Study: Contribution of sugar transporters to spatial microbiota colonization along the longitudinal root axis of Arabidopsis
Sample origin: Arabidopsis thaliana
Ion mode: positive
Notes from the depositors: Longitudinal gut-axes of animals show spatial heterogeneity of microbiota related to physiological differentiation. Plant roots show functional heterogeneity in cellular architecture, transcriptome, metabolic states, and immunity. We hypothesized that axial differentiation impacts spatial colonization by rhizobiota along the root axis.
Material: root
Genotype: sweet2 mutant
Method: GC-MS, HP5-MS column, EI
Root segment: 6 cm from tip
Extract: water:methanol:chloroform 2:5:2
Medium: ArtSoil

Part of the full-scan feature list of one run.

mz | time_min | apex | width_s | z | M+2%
115.1 | 11.39 | 1.3e4 | 2 | - | -
96.1 | 11.39 | 4.0e3 | 2 | - | -
95.0 | 11.39 | 3.8e3 | 2 | - | -
129.0 | 11.39 | 3.4e3 | 2 | - | -
87.0 | 11.39 | 3.1e3 | 2 | - | -
145.0 | 11.39 | 2.0e3 | 2 | - | -
111.1 | 11.39 | 1.4e4 | 2 | 1 | 27
139.1 | 11.39 | 1.3e4 | 2 | 1 | 21
143.0 | 11.39 | 1.1e4 | 2 | - | -
109.1 | 11.39 | 9.5e3 | 2 | - | -
216.1 | 11.39 | 8.8e3 | 2 | - | -
132.0 | 11.39 | 8.3e3 | 2 | - | -
215.1 | 11.39 | 5.9e3 | 2 | - | -
217.1 | 11.39 | 4.9e3 | 2 | - | -
201.1 | 11.39 | 3.7e3 | 2 | 1 | -
116.0 | 11.39 | 3.4e3 | 2 | - | -
228.1 | 11.39 | 1.9e3 | 2 | - | -
185.0 | 11.39 | 1.8e3 | 3 | - | -
121.0 | 11.39 | 1.7e3 | 2 | - | -
85.1 | 11.39 | 3.6e3 | 2 | - | -
110.0 | 11.39 | 1.7e3 | 3 | - | -
257.1 | 11.40 | 1.8e3 | 3 | - | -
171.1 | 11.40 | 3.8e3 | 2 | - | -
314.1 | 11.40 | 1.0e4 | 2 | 1 | 15
206.1 | 11.41 | 1.8e3 | 2 | - | -
66.0 | 11.42 | 7.1e3 | 178 | - | -
107.0 | 11.46 | 2.3e3 | 19 | - | -
81.0 | 11.46 | 1.9e3 | 2 | - | -
191.0 | 11.46 | 2.8e3 | 2 | 1 | -
221.1 | 11.46 | 2.6e3 | 2 | - | -
175.0 | 11.46 | 2.4e3 | 2 | - | -
151.0 | 11.46 | 1.9e3 | 2 | - | -
247.1 | 11.46 | 2.5e3 | 2 | - | -
205.0 | 11.46 | 2.2e3 | 2 | - | -
91.0 | 11.46 | 2.2e3 | 3 | - | -
135.0 | 11.46 | 2.0e3 | 2 | - | -
128.0 | 11.46 | 1.9e3 | 4 | - | -
120.0 | 11.47 | 1.7e3 | 2 | - | -
243.1 | 11.48 | 1.9e3 | 2 | - | -
327.1 | 11.51 | 3.0e3 | 1 | 1 | 30
211.0 | 11.51 | 2.3e3 | 2 | 1 | 16
447.1 | 11.52 | 1.6e3 | 2 | 1 | 26
143.0 | 11.53 | 1.6e3 | 4 | - | -
205.1 | 11.53 | 4.0e3 | 2 | - | -
220.1 | 11.53 | 3.7e3 | 2 | - | -
292.1 | 11.54 | 7.0e3 | 2 | 1 | 19
221.0 | 11.54 | 1.7e3 | 2 | - | -
102.0 | 11.54 | 1.7e3 | 3 | - | -
217.0 | 11.54 | 3.3e3 | 2 | - | -
201.0 | 11.54 | 1.6e3 | 2 | - | -
83.1 | 11.55 | 4.3e3 | 2 | - | -
231.0 | 11.55 | 2.7e3 | 2 | - | -
317.1 | 11.55 | 1.9e3 | 2 | 1 | -
191.0 | 11.56 | 4.1e3 | 2 | - | -
100.0 | 11.59 | 2.3e3 | 2 | - | -
218.1 | 11.60 | 6.6e3 | 2 | - | -
220.1 | 11.60 | 6.9e3 | 2 | - | -
243.2 | 11.60 | 3.7e3 | 2 | - | -
244.1 | 11.61 | 1.7e3 | 2 | - | -
207.0 | 11.62 | 5.9e3 | 2 | - | -
295.1 | 11.62 | 3.8e3 | 2 | - | -
281.0 | 11.62 | 2.4e3 | 2 | - | -
208.0 | 11.62 | 1.6e3 | 2 | - | -
341.0 | 11.63 | 3.2e3 | 2 | 1 | 23
355.0 | 11.63 | 2.4e3 | 2 | - | -
219.1 | 11.63 | 4.0e3 | 2 | - | -
143.0 | 11.65 | 1.6e3 | 5 | - | -
83.1 | 11.66 | 3.6e3 | 2 | - | -
159.0 | 11.66 | 2.0e3 | 2 | - | -
215.1 | 11.66 | 2.0e3 | 2 | - | -
362.2 | 11.69 | 2.0e3 | 1 | - | -
292.1 | 11.69 | 6.0e3 | 2 | - | -
205.1 | 11.69 | 3.1e3 | 3 | - | -
293.1 | 11.69 | 2.2e3 | 2 | - | -
220.1 | 11.70 | 3.2e3 | 2 | - | -
102.0 | 11.70 | 1.9e3 | 3 | - | -
204.0 | 11.71 | 3.9e3 | 2 | - | -
383.2 | 11.73 | 3.8e3 | 2 | 1 | 13
83.0 | 11.73 | 2.7e3 | 2 | - | -
169.1 | 11.74 | 2.8e3 | 2 | - | -
201.0 | 11.74 | 1.8e3 | 2 | - | -
129.0 | 11.76 | 3.1e3 | 2 | - | -
100.0 | 11.76 | 2.1e3 | 2 | - | -
304.0 | 11.76 | 2.0e3 | 2 | 1 | -
247.0 | 11.76 | 1.9e3 | 2 | 1 | -
89.0 | 11.76 | 1.9e3 | 3 | - | -
155.0 | 11.76 | 1.6e3 | 2 | - | -
198.0 | 11.76 | 4.2e3 | 2 | - | -
288.1 | 11.76 | 1.9e3 | 2 | 1 | 20
257.0 | 11.76 | 1.8e3 | 2 | 1 | -
186.0 | 11.76 | 1.7e3 | 2 | - | -
229.0 | 11.76 | 1.7e3 | 2 | - | -
156.0 | 11.76 | 3.3e3 | 3 | - | -
224.0 | 11.78 | 3.2e3 | 2 | - | -
243.0 | 11.78 | 1.6e3 | 2 | - | -
184.0 | 11.79 | 4.6e3 | 3 | - | -
110.0 | 11.79 | 4.2e3 | 2 | - | -
70.1 | 11.79 | 4.9e3 | 2 | - | -
130.0 | 11.79 | 8.6e3 | 3 | - | -
84.0 | 11.80 | 8.9e3 | 2 | - | -
250.1 | 11.80 | 8.8e3 | 2 | 1 | 10
118.0 | 11.80 | 2.4e3 | 2 | - | -
114.0 | 11.80 | 2.1e3 | 2 | - | -
132.0 | 11.81 | 7.0e3 | 2 | - | -
146.1 | 11.81 | 6.7e3 | 2 | - | -
103.0 | 11.81 | 6.2e3 | 3 | - | -
105.0 | 11.81 | 5.9e3 | 2 | - | -
134.0 | 11.81 | 5.3e3 | 39 | - | -
102.0 | 11.81 | 3.6e3 | 2 | - | -
104.0 | 11.81 | 3.4e3 | 2 | - | -
116.0 | 11.81 | 2.4e3 | 2 | - | -
106.0 | 11.81 | 2.1e3 | 5 | - | -
159.0 | 11.81 | 2.0e3 | 2 | - | -
65.0 | 11.81 | 1.5e3 | 2 | - | -
91.0 | 11.81 | 7.6e3 | 2 | - | -
144.0 | 11.81 | 2.0e3 | 2 | - | -
153.0 | 11.82 | 2.9e3 | 2 | - | -
83.0 | 11.82 | 2.6e3 | 2 | - | -
173.1 | 11.82 | 2.3e3 | 1 | - | -
187.0 | 11.82 | 1.8e3 | 2 | - | -
71.1 | 11.88 | 5.5e3 | 2 | - | -
85.1 | 11.88 | 4.5e3 | 2 | - | -
99.1 | 11.88 | 1.5e3 | 2 | - | -
159.1 | 11.93 | 1.2e4 | 2 | 1 | 9
116.0 | 11.93 | 7.0e3 | 2 | - | -
130.0 | 11.93 | 6.1e3 | 3 | - | -
100.0 | 11.93 | 2.1e3 | 3 | - | -
128.0 | 11.93 | 1.7e3 | 4 | - | -
118.0 | 11.93 | 2.5e3 | 2 | - | -
204.0 | 11.93 | 1.5e3 | 2 | - | -
143.0 | 11.93 | 1.9e3 | 2 | - | -
141.0 | 11.93 | 1.8e3 | 3 | - | -
221.0 | 11.93 | 1.7e3 | 4 | - | -
157.0 | 11.93 | 1.7e3 | 3 | - | -
306.1 | 11.94 | 1.3e4 | 2 | 1 | 17
205.1 | 11.94 | 1.2e4 | 2 | 1 | -
231.1 | 11.94 | 2.7e3 | 2 | - | -
117.0 | 11.94 | 1.2e4 | 2 | - | -
234.1 | 11.94 | 7.6e3 | 2 | 1 | 10
191.0 | 11.94 | 3.1e3 | 3 | - | -
218.1 | 11.94 | 2.5e3 | 3 | - | -
217.1 | 11.95 | 4.8e3 | 2 | - | -
373.0 | 11.95 | 1.7e3 | 2 | 1 | -
155.0 | 11.96 | 2.1e3 | 3 | - | -
211.0 | 11.99 | 6.1e3 | 5 | - | -
227.0 | 11.99 | 1.9e3 | 3 | 1 | -
283.0 | 11.99 | 2.2e3 | 4 | 1 | 21
363.1 | 11.99 | 1.7e3 | 2 | 1 | -
157.0 | 12.03 | 4.3e3 | 2 | - | -
156.1 | 12.03 | 1.0e4 | 2 | - | -
254.1 | 12.04 | 2.5e3 | 2 | - | -
327.1 | 12.04 | 5.1e3 | 1 | - | -
328.1 | 12.04 | 2.3e3 | 1 | 1 | 14
179.0 | 12.04 | 2.0e3 | 2 | - | -
244.0 | 12.07 | 2.6e3 | 4 | 1 | 21
310.1 | 12.07 | 2.0e3 | 2 | - | -
295.0 | 12.07 | 1.9e3 | 2 | 1 | -
217.1 | 12.08 | 5.0e3 | 2 | 1 | -
159.0 | 12.13 | 1.9e3 | 2 | - | -
216.0 | 12.13 | 1.6e3 | 2 | - | -
170.0 | 12.13 | 1.7e3 | 2 | - | -
188.0 | 12.13 | 1.5e3 | 2 | - | -
142.1 | 12.13 | 6.1e3 | 1 | - | -
70.0 | 12.13 | 2.8e3 | 2 | - | -
203.1 | 12.17 | 3.6e3 | 2 | - | -
155.1 | 12.17 | 2.6e3 | 2 | - | -
88.9 | 12.17 | 1.6e3 | 6 | - | -
245.1 | 12.18 | 6.9e3 | 1 | - | -
72.1 | 12.18 | 6.0e3 | 2 | - | -
117.0 | 12.18 | 5.0e3 | 2 | - | -
150.0 | 12.18 | 2.8e3 | 2 | - | -
159.0 | 12.18 | 2.7e3 | 2 | - | -
112.0 | 12.18 | 2.3e3 | 2 | - | -
83.1 | 12.18 | 2.0e3 | 3 | - | -
258.1 | 12.18 | 1.4e4 | 2 | 1 | 13
130.0 | 12.18 | 8.9e3 | 2 | - | -
140.0 | 12.18 | 7.1e3 | 2 | - | -
274.1 | 12.18 | 6.3e3 | 2 | 1 | 19
320.1 | 12.18 | 6.1e3 | 2 | 1 | 28
221.1 | 12.18 | 5.9e3 | 2 | 1 | -
132.0 | 12.18 | 5.6e3 | 2 | - | -
115.0 | 12.18 | 5.3e3 | 2 | - | -
174.0 | 12.18 | 5.0e3 | 2 | - | -
114.0 | 12.18 | 5.0e3 | 2 | - | -
101.0 | 12.18 | 4.8e3 | 2 | - | -
113.0 | 12.18 | 4.3e3 | 2 | - | -
202.1 | 12.18 | 4.0e3 | 2 | - | -
85.0 | 12.18 | 4.0e3 | 2 | - | -
214.1 | 12.18 | 3.6e3 | 2 | - | -
216.0 | 12.18 | 2.6e3 | 2 | - | -
99.0 | 12.18 | 2.4e3 | 2 | - | -
116.0 | 12.18 | 2.3e3 | 2 | - | -
86.1 | 12.18 | 2.3e3 | 2 | - | -
135.0 | 12.18 | 2.3e3 | 2 | - | -
61.0 | 12.18 | 2.2e3 | 3 | - | -
186.0 | 12.18 | 2.1e3 | 2 | - | -
188.0 | 12.18 | 1.9e3 | 2 | - | -
141.0 | 12.18 | 1.8e3 | 2 | - | -
98.0 | 12.18 | 1.7e3 | 2 | - | -
144.0 | 12.18 | 1.6e3 | 2 | - | -
